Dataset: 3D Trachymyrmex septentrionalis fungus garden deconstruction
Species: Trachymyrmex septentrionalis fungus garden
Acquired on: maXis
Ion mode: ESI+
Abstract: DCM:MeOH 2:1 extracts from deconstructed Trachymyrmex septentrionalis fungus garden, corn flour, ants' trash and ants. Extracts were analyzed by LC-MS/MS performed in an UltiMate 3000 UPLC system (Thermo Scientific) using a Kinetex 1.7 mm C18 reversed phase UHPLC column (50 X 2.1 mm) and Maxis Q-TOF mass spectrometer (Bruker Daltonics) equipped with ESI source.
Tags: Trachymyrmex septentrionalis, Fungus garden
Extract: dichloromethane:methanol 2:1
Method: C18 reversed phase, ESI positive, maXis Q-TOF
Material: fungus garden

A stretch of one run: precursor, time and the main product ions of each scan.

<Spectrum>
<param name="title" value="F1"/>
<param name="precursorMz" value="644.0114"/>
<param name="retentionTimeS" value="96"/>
<mz>122.0017 162.9946 269.9397 312.9568 331.9518 350.9515 435.9866 455.9729 518.0083 539.9969 542.0109 582.0106 582.9994 602.0233 602.9778 603.0230 637.9718 644.0118</mz>
<height>0.064 0.058 0.052 0.053 0.056 0.051 0.064 0.057 0.065 0.052 0.058 0.101 0.059 1.000 0.058 0.218 0.073 0.771</height>
</Spectrum>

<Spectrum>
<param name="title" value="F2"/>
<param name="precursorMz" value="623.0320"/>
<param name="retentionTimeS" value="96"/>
<mz>289.9422 329.9563 331.9530 351.9602 353.9586 393.9700 395.9656 413.9766 415.9722 455.9874 457.9835 475.9927 477.9889 478.9899 540.0058 541.0088 558.0165 623.0323</mz>
<height>0.064 0.043 0.120 0.073 0.044 0.192 0.046 0.123 0.129 0.196 0.058 0.229 0.378 0.053 0.977 0.109 0.331 1.000</height>
</Spectrum>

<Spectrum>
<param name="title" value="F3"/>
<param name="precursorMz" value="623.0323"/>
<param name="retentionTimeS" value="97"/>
<mz>289.9450 291.9394 331.9534 333.9486 351.9580 353.9549 373.9640 393.9702 413.9770 415.9728 455.9874 457.9829 475.9937 477.9890 540.0060 541.0092 558.0170 623.0325</mz>
<height>0.059 0.046 0.113 0.048 0.067 0.049 0.042 0.208 0.112 0.129 0.176 0.059 0.192 0.379 0.925 0.112 0.297 1.000</height>
</Spectrum>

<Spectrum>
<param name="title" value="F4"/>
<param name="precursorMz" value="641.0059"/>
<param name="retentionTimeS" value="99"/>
<mz>271.1001 311.1914 410.2127 438.9586 455.9857 475.0957 539.9899 541.9935 582.0213 583.0250 586.1976 601.8455 601.9501 602.0208 603.0265 631.0034 638.3674 641.0027</mz>
<height>0.037 0.050 0.053 0.048 0.043 0.041 0.078 0.046 0.061 0.050 0.048 0.078 0.055 1.000 0.209 0.049 0.041 0.156</height>
</Spectrum>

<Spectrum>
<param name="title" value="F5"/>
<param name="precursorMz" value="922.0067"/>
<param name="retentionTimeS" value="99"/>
<mz>186.9161 268.9056 321.0758 415.8968 489.7699 494.0481 599.1021 625.0433 643.9823 789.9896 922.0114</mz>
<height>0.035 0.032 0.038 0.043 0.040 0.031 0.032 0.036 0.055 0.031 1.000</height>
</Spectrum>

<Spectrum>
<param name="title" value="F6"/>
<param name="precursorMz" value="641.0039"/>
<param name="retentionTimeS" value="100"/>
<mz>167.0464 307.0760 328.0145 388.9013 421.1641 434.9876 439.8751 455.9890 538.0005 540.0128 547.9990 582.0200 601.7291 601.9285 602.0259 603.0257 622.0234 641.0125</mz>
<height>0.041 0.031 0.031 0.029 0.032 0.035 0.031 0.037 0.079 0.059 0.032 0.062 0.031 0.035 1.000 0.102 0.069 0.121</height>
</Spectrum>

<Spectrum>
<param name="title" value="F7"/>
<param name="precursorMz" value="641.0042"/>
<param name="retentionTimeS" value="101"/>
<mz>185.0347 287.9524 318.9846 321.2651 373.9601 402.1641 412.2599 455.9735 505.0040 517.9980 540.0035 560.2030 582.0154 602.0247 603.0242 604.0201 637.9734 641.0023</mz>
<height>0.035 0.040 0.048 0.040 0.055 0.045 0.041 0.038 0.041 0.061 0.090 0.037 0.097 1.000 0.277 0.058 0.038 0.225</height>
</Spectrum>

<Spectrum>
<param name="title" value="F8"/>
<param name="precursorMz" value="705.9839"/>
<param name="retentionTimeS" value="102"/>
<mz>120.9815 161.0416 187.1360 314.0835 319.0449 319.9415 518.0031 582.0370 583.0315 602.0197 603.0190 622.0103 643.9438 644.0122 645.0123 663.9708 678.0060 705.9855</mz>
<height>0.054 0.077 0.059 0.056 0.084 0.064 0.091 0.181 0.076 0.443 0.064 0.121 0.062 1.000 0.205 0.081 0.094 0.603</height>
</Spectrum>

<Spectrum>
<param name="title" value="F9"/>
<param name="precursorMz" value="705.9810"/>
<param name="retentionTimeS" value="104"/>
<mz>261.1745 327.9548 353.8731 361.9185 373.9684 409.0908 411.0228 539.0161 567.1215 582.0228 585.2201 602.0224 622.0099 623.0299 631.9667 644.0092 685.9710 705.9771</mz>
<height>0.062 0.067 0.056 0.052 0.050 0.051 0.051 0.051 0.051 0.106 0.065 0.325 0.091 0.061 0.062 1.000 0.138 0.375</height>
</Spectrum>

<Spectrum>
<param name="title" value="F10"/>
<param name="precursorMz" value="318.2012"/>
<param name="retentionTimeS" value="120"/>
<mz>102.0961 107.0450 123.1183 141.0233 155.0248 173.0979 173.1259 187.1403 193.0288 197.0769 217.0284 260.0628 261.0660 261.1326 262.0543 263.0587 316.1123 316.2023</mz>
<height>0.967 0.255 0.727 0.261 0.312 0.306 0.333 0.354 0.240 0.381 0.291 0.471 0.303 1.000 0.339 0.300 0.330 0.273</height>
</Spectrum>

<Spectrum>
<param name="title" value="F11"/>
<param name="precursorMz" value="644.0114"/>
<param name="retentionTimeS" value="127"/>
<mz>191.9515 207.0583 214.9327 311.9473 318.9438 435.9789 518.0016 521.9589 540.0149 562.0165 582.0178 601.9447 602.0218 603.0158 604.0343 637.9629 639.9640 644.0132</mz>
<height>0.060 0.063 0.059 0.054 0.063 0.062 0.100 0.073 0.147 0.063 0.093 0.057 1.000 0.096 0.078 0.150 0.172 0.854</height>
</Spectrum>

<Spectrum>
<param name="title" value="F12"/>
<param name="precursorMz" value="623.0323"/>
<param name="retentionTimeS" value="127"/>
<mz>289.9421 290.9272 331.9546 333.9502 351.9600 353.9558 393.9708 413.9778 415.9730 455.9881 457.9833 475.9947 477.9896 478.9881 540.0071 541.0085 558.0176 623.0334</mz>
<height>0.065 0.043 0.102 0.043 0.082 0.044 0.210 0.142 0.136 0.192 0.046 0.216 0.355 0.048 0.940 0.121 0.291 1.000</height>
</Spectrum>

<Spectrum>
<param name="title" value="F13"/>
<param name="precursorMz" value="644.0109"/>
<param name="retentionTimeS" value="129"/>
<mz>123.9990 129.1091 213.1544 303.0212 381.9776 393.9750 394.9514 455.9874 518.0070 539.9926 562.0159 563.0303 582.0139 602.0194 603.0164 617.9603 619.9528 644.0102</mz>
<height>0.112 0.083 0.097 0.056 0.055 0.066 0.056 0.123 0.090 0.067 0.077 0.093 0.242 1.000 0.194 0.096 0.084 0.844</height>
</Spectrum>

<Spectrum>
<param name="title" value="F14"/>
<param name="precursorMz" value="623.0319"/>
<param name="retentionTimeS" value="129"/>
<mz>289.9435 329.9584 331.9539 351.9592 353.9560 373.9651 393.9710 413.9773 415.9727 455.9887 457.9849 475.9941 477.9895 540.0068 541.0114 558.0170 559.0205 623.0330</mz>
<height>0.063 0.041 0.117 0.077 0.043 0.042 0.224 0.149 0.136 0.167 0.065 0.205 0.388 0.966 0.124 0.354 0.040 1.000</height>
</Spectrum>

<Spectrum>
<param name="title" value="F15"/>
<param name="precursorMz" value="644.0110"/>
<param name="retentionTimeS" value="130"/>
<mz>187.0049 213.1268 240.0578 248.9788 331.9609 373.9624 398.9769 517.9865 519.9967 521.9769 539.0062 540.0063 542.0089 562.0214 582.0082 602.0269 603.0138 644.0098</mz>
<height>0.070 0.072 0.073 0.077 0.086 0.107 0.081 0.068 0.118 0.070 0.071 0.093 0.085 0.133 0.113 0.792 0.214 1.000</height>
</Spectrum>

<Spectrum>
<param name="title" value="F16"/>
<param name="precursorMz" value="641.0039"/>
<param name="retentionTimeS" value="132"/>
<mz>111.0606 125.9912 316.1714 381.9226 382.1503 415.1122 440.1512 460.7950 477.9879 498.3170 518.0093 540.0001 582.0222 601.9525 602.0220 603.0218 622.0173 641.0009</mz>
<height>0.044 0.049 0.066 0.047 0.052 0.046 0.065 0.049 0.054 0.052 0.049 0.130 0.061 0.067 1.000 0.202 0.059 0.143</height>
</Spectrum>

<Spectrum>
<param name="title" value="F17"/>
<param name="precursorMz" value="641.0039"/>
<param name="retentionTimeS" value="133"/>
<mz>269.9376 330.0740 331.2147 431.1864 471.0416 518.0040 532.0848 533.9908 538.0109 561.9887 582.0314 601.9111 602.0242 602.9824 603.0327 604.0168 622.0367 637.9683</mz>
<height>0.042 0.064 0.047 0.041 0.043 0.114 0.044 0.043 0.052 0.048 0.049 0.044 1.000 0.057 0.172 0.059 0.053 0.047</height>
</Spectrum>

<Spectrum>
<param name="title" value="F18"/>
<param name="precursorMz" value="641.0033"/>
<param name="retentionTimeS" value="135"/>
<mz>115.0939 198.0876 210.9099 289.1253 371.9771 375.0995 378.1807 411.1931 413.2660 517.9924 540.0048 565.1259 574.1591 582.0143 602.0188 603.0280 619.9547 640.9954</mz>
<height>0.038 0.028 0.031 0.030 0.032 0.035 0.038 0.037 0.037 0.038 0.068 0.030 0.030 0.034 1.000 0.181 0.040 0.034</height>
</Spectrum>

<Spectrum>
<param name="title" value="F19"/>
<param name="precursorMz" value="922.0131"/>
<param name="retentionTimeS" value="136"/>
<mz>146.0665 193.0959 260.0549 266.8684 301.0380 301.0730 302.0732 303.0808 305.1728 536.5589 603.0160 622.0377 629.0204 732.7356 782.4614 789.9918 861.1535 922.0067</mz>
<height>0.032 0.038 0.046 0.031 0.031 1.000 0.070 0.033 0.037 0.038 0.052 0.054 0.031 0.039 0.033 0.035 0.032 0.771</height>
</Spectrum>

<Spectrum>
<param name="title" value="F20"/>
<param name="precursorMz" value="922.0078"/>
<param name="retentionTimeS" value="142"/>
<mz>226.0309 275.0515 294.1870 301.0302 301.0732 302.0747 321.9315 335.8849 403.1482 457.1800 532.6377 621.1482 622.0220 633.3751 674.1712 716.1348 789.9861 922.0121</mz>
<height>0.043 0.035 0.046 0.046 0.998 0.089 0.035 0.041 0.035 0.042 0.043 0.043 0.071 0.048 0.036 0.039 0.039 1.000</height>
</Spectrum>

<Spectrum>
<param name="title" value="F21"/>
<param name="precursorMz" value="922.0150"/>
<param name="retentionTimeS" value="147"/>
<mz>136.0801 226.0285 267.0162 287.1284 289.0409 301.0735 302.0710 303.0700 310.1855 421.9790 446.0815 562.5144 574.7357 591.6687 622.0276 646.1187 708.1917 922.0142</mz>
<height>0.035 0.066 0.034 0.033 0.036 1.000 0.163 0.051 0.030 0.032 0.036 0.038 0.033 0.033 0.036 0.030 0.033 0.810</height>
</Spectrum>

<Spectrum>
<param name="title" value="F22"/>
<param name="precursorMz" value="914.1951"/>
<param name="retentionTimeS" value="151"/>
<mz>189.1203 290.1892 291.1545 292.1587 293.0868 293.1251 293.1722 294.1770 295.1889 297.1784 323.0536 331.0223 462.1085 548.1512 621.9866 644.0031 645.0142 661.1218</mz>
<height>0.022 0.022 0.074 0.025 0.028 0.031 1.000 0.158 0.042 0.021 0.023 0.030 0.022 0.021 0.030 0.123 0.023 0.028</height>
</Spectrum>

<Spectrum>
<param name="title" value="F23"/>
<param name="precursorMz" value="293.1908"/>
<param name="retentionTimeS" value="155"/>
<mz>102.0931 103.0953 123.1186 145.0502 184.1699 193.1401 202.1078 203.1118 228.1232</mz>
<height>0.322 0.031 0.245 0.214 0.027 0.060 1.000 0.109 0.066</height>
</Spectrum>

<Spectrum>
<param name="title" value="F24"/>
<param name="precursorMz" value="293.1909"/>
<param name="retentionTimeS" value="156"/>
<mz>102.0933 103.0956 123.1184 128.1093 145.0512 162.0741 193.1374 202.1081 203.1112 228.1282</mz>
<height>0.334 0.031 0.212 0.025 0.219 0.026 0.070 1.000 0.107 0.054</height>
</Spectrum>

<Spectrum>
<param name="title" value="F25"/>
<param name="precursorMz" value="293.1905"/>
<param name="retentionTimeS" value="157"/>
<mz>102.0931 103.0955 123.1184 124.1213 128.1071 145.0513 146.0541 162.0729 193.1401 202.1080 203.1108 228.1218 284.1851</mz>
<height>0.370 0.034 0.216 0.040 0.038 0.231 0.033 0.036 0.058 1.000 0.064 0.049 0.029</height>
</Spectrum>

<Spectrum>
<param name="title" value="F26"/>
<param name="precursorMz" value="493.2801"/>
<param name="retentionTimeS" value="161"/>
<mz>120.0606 120.0815 133.0553 136.0777 155.1180 169.1330 200.1749 212.1781 213.1238 214.1890 229.2020 251.0720 265.0846 322.1460 348.1600 349.1164 419.1916 493.2784</mz>
<height>0.165 0.140 0.104 0.113 0.330 0.122 0.090 0.115 0.346 0.117 0.352 0.203 0.785 0.133 0.129 0.092 0.113 1.000</height>
</Spectrum>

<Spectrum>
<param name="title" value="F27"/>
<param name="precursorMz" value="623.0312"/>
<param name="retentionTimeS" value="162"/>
<mz>289.9432 331.9529 351.9597 353.9546 373.9651 393.9692 413.9770 415.9718 455.9873 457.9838 475.9929 477.9893 478.9856 540.0057 541.0087 558.0172 559.0183 623.0328</mz>
<height>0.062 0.119 0.088 0.042 0.045 0.253 0.144 0.153 0.199 0.065 0.240 0.401 0.048 1.000 0.125 0.328 0.043 0.897</height>
</Spectrum>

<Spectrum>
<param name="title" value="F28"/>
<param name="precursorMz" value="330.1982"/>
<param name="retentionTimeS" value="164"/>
<mz>110.0735 116.0725 116.1085 123.1176 124.1244 138.0645 166.0618 171.1488 185.1655 199.1436 220.1063 231.1745 233.1420 237.1350 251.1515 261.1320 262.1282 279.1451</mz>
<height>0.393 0.228 0.656 0.166 0.148 0.181 0.228 0.414 0.166 0.130 0.157 0.146 0.477 1.000 0.230 0.432 0.107 0.257</height>
</Spectrum>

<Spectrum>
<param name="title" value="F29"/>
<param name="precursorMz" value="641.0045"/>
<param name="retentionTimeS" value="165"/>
<mz>155.0841 176.0869 183.1533 186.1007 205.0988 213.1283 229.1588 270.1530 280.1646 310.1273 393.9633 477.9828 489.2724 520.0055 582.0148 602.0234 603.0153 622.0294</mz>
<height>0.062 0.061 0.059 0.070 0.053 0.080 0.070 0.066 0.053 0.056 0.068 0.069 0.055 0.062 0.062 1.000 0.115 0.085</height>
</Spectrum>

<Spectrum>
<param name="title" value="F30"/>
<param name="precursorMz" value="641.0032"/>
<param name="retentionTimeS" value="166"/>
<mz>125.9917 136.0810 187.0883 196.0754 213.1260 242.1847 261.1192 290.1132 301.1252 305.0182 308.1902 455.9910 517.9919 582.0095 602.0218 603.0243 604.0458 622.0533</mz>
<height>0.055 0.075 0.057 0.056 0.206 0.067 0.104 0.079 0.062 0.060 0.058 0.063 0.083 0.095 1.000 0.172 0.074 0.059</height>
</Spectrum>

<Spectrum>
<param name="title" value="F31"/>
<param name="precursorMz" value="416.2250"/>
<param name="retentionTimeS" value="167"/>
<mz>99.0469 102.0950 123.1181 143.1170 145.0483 159.0636 171.1488 172.0650 173.1290 185.0970 185.1262 200.0916 201.1230 202.1084 203.1128 216.1231 217.1298 242.1396</mz>
<height>0.067 0.069 0.172 0.036 0.086 0.248 0.052 0.041 0.039 0.055 0.042 0.049 0.049 0.559 0.106 1.000 0.073 0.070</height>
</Spectrum>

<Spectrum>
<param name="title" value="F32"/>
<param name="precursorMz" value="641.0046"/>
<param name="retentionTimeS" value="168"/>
<mz>181.0415 213.1304 215.1315 231.0954 256.1666 300.9865 378.1736 384.2037 416.2191 433.1753 500.2973 518.0090 524.2698 582.0164 602.0255 603.0332 639.2811 641.0071</mz>
<height>0.064 0.088 0.058 0.062 0.059 0.067 0.058 0.056 0.055 0.056 0.058 0.105 0.054 0.067 1.000 0.109 0.089 0.160</height>
</Spectrum>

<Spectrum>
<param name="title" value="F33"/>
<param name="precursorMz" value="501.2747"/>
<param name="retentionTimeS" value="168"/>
<mz>116.0717 133.0618 171.1145 185.0991 186.0927 201.1257 209.1362 211.1434 215.1380 216.1217 221.1268 229.1204 237.1376 242.1462 262.1251 271.1513 271.1796 316.1512</mz>
<height>0.117 0.186 0.157 0.113 0.110 1.000 0.217 0.111 0.099 0.102 0.127 0.148 0.107 0.214 0.120 0.131 0.107 0.105</height>
</Spectrum>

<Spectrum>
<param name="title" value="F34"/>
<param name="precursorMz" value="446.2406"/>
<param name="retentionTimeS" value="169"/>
<mz>102.0938 123.1176 124.1226 129.1014 144.0634 145.0497 147.0500 156.1044 157.0707 157.1286 159.0951 177.0359 184.1680 187.1110 227.1523 230.1199 239.1224 446.2394</mz>
<height>1.000 0.213 0.062 0.088 0.046 0.180 0.059 0.055 0.066 0.058 0.048 0.075 0.056 0.062 0.066 0.046 0.061 0.315</height>
</Spectrum>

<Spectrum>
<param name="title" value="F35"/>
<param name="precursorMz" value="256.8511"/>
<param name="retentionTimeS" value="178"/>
<mz>95.0925 102.0929 103.0955 120.0562 123.1189 128.1098 143.0987 144.0655 145.0520 162.0800 184.1690 187.0827 194.0766 202.1067 227.1358 228.1224 230.0438 245.1515</mz>
<height>0.044 0.402 0.069 0.085 0.367 0.071 0.080 0.044 0.408 0.060 0.095 0.047 0.045 1.000 0.051 0.132 0.045 0.153</height>
</Spectrum>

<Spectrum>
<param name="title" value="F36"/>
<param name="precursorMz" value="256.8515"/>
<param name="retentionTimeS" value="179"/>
<mz>102.0936 119.0351 123.1191 124.1164 145.0523 162.0634 171.0229 174.0799 184.1695 201.1276 202.1087 203.1108 227.1364 228.1282 234.1310 245.1437 252.0734 255.1609</mz>
<height>0.857 0.052 0.553 0.088 0.528 0.049 0.059 0.057 0.150 0.054 1.000 0.131 0.078 0.105 0.055 0.101 0.052 0.058</height>
</Spectrum>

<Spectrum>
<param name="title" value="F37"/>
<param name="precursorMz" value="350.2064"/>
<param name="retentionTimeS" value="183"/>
<mz>115.0415 123.1180 143.0959 145.0513 159.0672 166.0927 190.0484 192.0669 202.1075 203.1094 216.1234 217.1261 227.1356 228.1236 243.1455 245.1477 324.2148 341.2480</mz>
<height>0.040 0.256 0.075 0.178 0.157 0.044 0.051 0.042 1.000 0.071 0.485 0.057 0.041 0.071 0.040 0.106 0.096 0.049</height>
</Spectrum>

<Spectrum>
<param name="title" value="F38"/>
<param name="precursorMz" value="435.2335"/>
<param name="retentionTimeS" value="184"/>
<mz>110.0739 123.1178 132.0717 133.0515 134.0527 140.1466 144.0990 147.0382 161.0472 183.1474 202.1093 203.1147 234.1143 245.1537 258.1015 258.1328 276.1439 284.1842</mz>
<height>0.099 0.087 0.099 1.000 0.225 0.095 0.123 0.092 0.084 0.133 0.421 0.099 0.220 0.085 0.084 0.222 0.899 0.213</height>
</Spectrum>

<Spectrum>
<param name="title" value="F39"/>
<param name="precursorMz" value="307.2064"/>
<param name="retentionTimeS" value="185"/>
<mz>99.0467 102.0917 115.0416 116.1096 123.1178 124.1202 142.1208 145.0514 159.0665 176.0878 198.1857 200.1504 202.1073 203.1092 216.1230 217.1291 228.1254 307.2051</mz>
<height>0.102 0.060 0.069 0.569 0.491 0.075 0.054 0.200 0.297 0.054 0.060 0.148 1.000 0.055 0.808 0.057 0.054 0.092</height>
</Spectrum>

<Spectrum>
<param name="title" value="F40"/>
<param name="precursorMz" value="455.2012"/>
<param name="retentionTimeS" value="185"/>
<mz>120.0817 130.0617 132.0817 141.1046 144.1061 178.0872 179.0887 200.1391 217.1691 227.0996 228.1347 250.1060 278.1033 291.1681 296.1141 297.1146 298.1184 455.2001</mz>
<height>0.046 0.055 0.573 0.099 0.043 1.000 0.058 0.491 0.036 0.046 0.134 0.046 0.151 0.050 0.991 0.094 0.039 0.065</height>
</Spectrum>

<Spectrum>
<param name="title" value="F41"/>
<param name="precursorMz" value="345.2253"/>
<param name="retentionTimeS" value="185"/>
<mz>103.0580 110.0724 145.0479 159.0940 171.0919 173.0862 179.0484 185.1655 186.1088 202.1096 213.1631 214.1002 216.0791 231.1693 243.0874 285.0948 288.1081 345.2244</mz>
<height>0.043 0.054 0.084 0.047 0.051 0.048 0.039 0.151 0.041 0.110 0.040 0.058 0.072 0.083 0.043 0.042 0.059 1.000</height>
</Spectrum>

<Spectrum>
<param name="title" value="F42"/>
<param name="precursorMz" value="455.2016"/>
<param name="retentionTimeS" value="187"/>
<mz>105.0733 119.0370 120.0801 130.0668 132.0817 133.0845 134.1006 147.0273 178.0864 179.0906 200.1408 202.1140 228.1331 250.1108 278.1046 279.1085 296.1127 297.1152</mz>
<height>0.042 0.119 0.075 0.063 0.785 0.073 0.035 0.034 1.000 0.102 0.241 0.046 0.057 0.083 0.162 0.056 0.820 0.127</height>
</Spectrum>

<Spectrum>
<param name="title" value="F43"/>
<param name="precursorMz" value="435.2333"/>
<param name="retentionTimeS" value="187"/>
<mz>102.0956 115.0417 116.0717 123.1219 133.0511 134.0536 144.1037 145.0506 161.0467 179.0501 202.1093 213.0977 230.1376 240.1244 258.1363 276.1442 277.1495 278.1471</mz>
<height>0.107 0.059 0.044 0.060 1.000 0.068 0.179 0.040 0.070 0.039 0.118 0.034 0.035 0.068 0.300 0.851 0.123 0.053</height>
</Spectrum>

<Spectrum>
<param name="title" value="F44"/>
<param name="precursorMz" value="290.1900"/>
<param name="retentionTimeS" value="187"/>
<mz>102.0930 120.0816 121.1016 123.1171 140.1461 143.0937 145.0497 161.1001 183.1483 193.1415 202.1082 203.1141 204.1137 228.1221 229.1218 245.1497 273.1012 284.1831</mz>
<height>0.101 0.035 0.032 0.198 0.038 0.048 0.180 0.026 0.027 0.053 1.000 0.065 0.043 0.069 0.030 0.057 0.030 0.033</height>
</Spectrum>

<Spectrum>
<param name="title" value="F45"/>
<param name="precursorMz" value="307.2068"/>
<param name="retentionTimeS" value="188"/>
<mz>99.0460 101.0279 115.0425 116.1086 117.1132 123.1178 140.1430 144.0658 145.0508 159.0661 176.0937 200.1479 202.1072 203.1096 216.1227 217.1264 228.1234 242.1354</mz>
<height>0.098 0.042 0.048 0.461 0.042 0.287 0.032 0.034 0.197 0.194 0.043 0.069 1.000 0.082 0.346 0.062 0.064 0.054</height>
</Spectrum>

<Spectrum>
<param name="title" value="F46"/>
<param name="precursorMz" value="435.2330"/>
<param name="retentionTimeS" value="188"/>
<mz>102.0911 110.0730 113.0936 133.0512 134.0534 144.1029 145.0511 145.1061 147.0457 161.0486 201.1242 202.1079 257.1874 258.1354 259.1398 276.1435 277.1455 285.1789</mz>
<height>0.043 0.084 0.043 0.890 0.094 0.159 0.070 0.050 0.092 0.088 0.055 0.593 0.052 0.246 0.060 1.000 0.137 0.058</height>
</Spectrum>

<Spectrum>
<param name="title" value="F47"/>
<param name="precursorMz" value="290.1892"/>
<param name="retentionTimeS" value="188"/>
<mz>99.0442 102.0936 103.0889 113.0638 123.1174 126.0526 143.0958 144.0656 145.0525 184.0969 187.1011 193.1382 202.1074 203.1123 216.1215 228.1360 245.1498 256.0591</mz>
<height>0.022 0.176 0.027 0.024 0.205 0.026 0.034 0.026 0.149 0.034 0.023 0.053 1.000 0.125 0.047 0.035 0.032 0.066</height>
</Spectrum>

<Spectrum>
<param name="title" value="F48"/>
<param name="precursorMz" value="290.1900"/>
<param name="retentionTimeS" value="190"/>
<mz>102.0948 103.0586 121.1059 123.1199 124.1238 145.0506 145.0788 184.1392 185.0996 197.1660 202.1081 203.1106 212.0693 228.1261 245.1296 256.0653 256.1520 284.1863</mz>
<height>0.231 0.030 0.036 0.240 0.050 0.286 0.027 0.028 0.029 0.029 1.000 0.124 0.030 0.056 0.025 0.033 0.033 0.051</height>
</Spectrum>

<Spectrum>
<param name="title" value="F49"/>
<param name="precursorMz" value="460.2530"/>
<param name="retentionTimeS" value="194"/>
<mz>99.0462 102.0941 103.0975 110.0722 116.0742 120.0810 123.1162 159.0658 184.1739 201.1224 202.1083 207.1085 210.9225 215.1499 332.0420 343.1101 350.0527 460.2499</mz>
<height>0.081 1.000 0.089 0.134 0.087 0.122 0.220 0.082 0.132 0.152 0.086 0.075 0.065 0.068 0.094 0.063 0.205 0.227</height>
</Spectrum>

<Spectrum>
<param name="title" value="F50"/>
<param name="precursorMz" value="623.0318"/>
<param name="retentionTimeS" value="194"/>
<mz>269.9373 289.9432 331.9532 351.9600 353.9539 393.9689 395.9659 413.9756 415.9713 455.9857 457.9833 475.9921 477.9890 478.9879 540.0048 541.0081 558.0163 623.0309</mz>
<height>0.052 0.064 0.126 0.090 0.056 0.211 0.048 0.124 0.153 0.211 0.058 0.245 0.400 0.053 1.000 0.120 0.337 0.908</height>
</Spectrum>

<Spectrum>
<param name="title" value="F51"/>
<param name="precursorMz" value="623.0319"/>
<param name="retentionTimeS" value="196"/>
<mz>269.9379 289.9429 331.9528 333.9506 351.9589 393.9702 395.9676 413.9778 415.9729 455.9872 457.9838 475.9929 477.9885 478.9862 540.0056 541.0071 558.0160 623.0322</mz>
<height>0.048 0.056 0.110 0.044 0.071 0.191 0.049 0.145 0.124 0.173 0.053 0.211 0.373 0.051 0.981 0.105 0.320 1.000</height>
</Spectrum>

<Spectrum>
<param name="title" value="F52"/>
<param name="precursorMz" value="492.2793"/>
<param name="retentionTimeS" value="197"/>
<mz>114.0560 116.0685 120.0804 173.1294 174.1346 186.1243 201.1237 202.0879 214.0901 228.0988 229.1149 234.1151 262.1096 324.1605 327.1678 341.1573 341.1971 456.2218</mz>
<height>0.178 0.127 0.063 1.000 0.143 0.149 0.174 0.053 0.063 0.417 0.072 0.212 0.068 0.058 0.076 0.056 0.101 0.076</height>
</Spectrum>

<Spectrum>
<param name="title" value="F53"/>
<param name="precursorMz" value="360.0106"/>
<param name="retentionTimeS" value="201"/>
<mz>99.0461 115.0412 123.1177 124.1216 145.0515 159.0672 160.0672 199.1831 200.0967 202.1083 203.1127 216.1231 217.1289 218.1284 228.1247 242.1419 250.1528 324.2169</mz>
<height>0.063 0.041 0.122 0.046 0.056 0.241 0.026 0.030 0.043 0.581 0.087 1.000 0.177 0.037 0.043 0.052 0.041 0.039</height>
</Spectrum>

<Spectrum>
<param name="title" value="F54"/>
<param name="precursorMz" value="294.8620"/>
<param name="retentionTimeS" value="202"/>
<mz>102.0942 123.1189 124.1214 143.0958 144.0679 145.0508 159.0665 162.0795 176.0910 184.1345 202.1086 203.1112 216.1231 217.1275 227.1365 228.1215 242.1403 245.1512</mz>
<height>0.097 0.239 0.054 0.079 0.100 0.235 0.084 0.079 0.077 0.056 1.000 0.104 0.415 0.062 0.052 0.068 0.055 0.146</height>
</Spectrum>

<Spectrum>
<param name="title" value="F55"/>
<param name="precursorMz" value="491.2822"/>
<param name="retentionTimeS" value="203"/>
<mz>110.0747 187.1419 201.1019 202.1145 216.1163 217.1109 221.1240 245.1467 274.1336 275.1100 276.1119 284.1694 415.2639 433.2791 455.2617 473.2703 474.2708 491.2829</mz>
<height>0.039 0.030 0.031 0.032 0.036 0.043 0.028 0.027 0.028 1.000 0.114 0.032 0.030 0.029 0.130 0.388 0.116 0.972</height>
</Spectrum>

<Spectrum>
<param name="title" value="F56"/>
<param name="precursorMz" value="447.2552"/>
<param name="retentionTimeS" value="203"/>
<mz>110.0587 120.0842 145.0501 158.0984 158.1323 178.0507 199.0830 217.1038 231.0889 232.1207 233.1515 269.1104 337.2011 385.2574 389.2494 429.2432 430.2519 447.2564</mz>
<height>0.054 0.098 0.048 0.050 0.065 0.062 0.045 0.084 0.197 0.044 0.049 0.045 0.054 0.062 0.058 0.269 0.142 1.000</height>
</Spectrum>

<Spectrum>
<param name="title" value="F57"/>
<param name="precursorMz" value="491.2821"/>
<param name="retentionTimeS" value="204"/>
<mz>136.0776 141.1041 187.1421 201.1257 202.1089 216.1191 275.1103 276.1195 277.1172 319.1484 329.2359 433.2691 455.2455 455.2731 456.2690 473.2705 474.2714 491.2825</mz>
<height>0.078 0.060 0.054 0.066 0.109 0.107 0.622 0.083 0.072 0.056 0.078 0.085 0.101 0.092 0.078 0.436 0.142 1.000</height>
</Spectrum>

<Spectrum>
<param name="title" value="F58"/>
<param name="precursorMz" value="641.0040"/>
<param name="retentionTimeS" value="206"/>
<mz>129.1039 167.1191 169.0945 213.1283 232.0829 267.0999 312.2017 341.1384 418.2799 444.1514 457.1899 517.9901 540.0017 582.0075 602.0221 603.0168 639.2711 641.0088</mz>
<height>0.100 0.060 0.060 0.104 0.060 0.072 0.061 0.089 0.057 0.071 0.076 0.075 0.078 0.158 1.000 0.175 0.082 0.177</height>
</Spectrum>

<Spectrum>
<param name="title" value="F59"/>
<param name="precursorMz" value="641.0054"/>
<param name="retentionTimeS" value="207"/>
<mz>169.1399 185.0974 211.0598 211.1558 226.1122 262.1120 268.9235 310.1681 314.1723 329.2278 367.1615 373.1835 380.8861 413.2101 413.9778 582.0155 602.0198 603.0320</mz>
<height>0.066 0.059 0.054 0.064 0.054 0.058 0.075 0.071 0.059 0.064 0.088 0.061 0.055 0.102 0.066 0.063 1.000 0.227</height>
</Spectrum>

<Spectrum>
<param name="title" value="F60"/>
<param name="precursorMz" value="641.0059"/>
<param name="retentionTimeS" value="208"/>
<mz>110.0716 185.1060 201.1274 211.1598 243.1108 245.0438 255.2052 326.1977 351.9716 369.2467 397.2101 439.0152 582.0182 602.0239 603.0339 622.0339 637.9807 641.0031</mz>
<height>0.090 0.075 0.080 0.081 0.077 0.070 0.077 0.086 0.074 0.085 0.073 0.086 0.132 1.000 0.170 0.159 0.092 0.208</height>
</Spectrum>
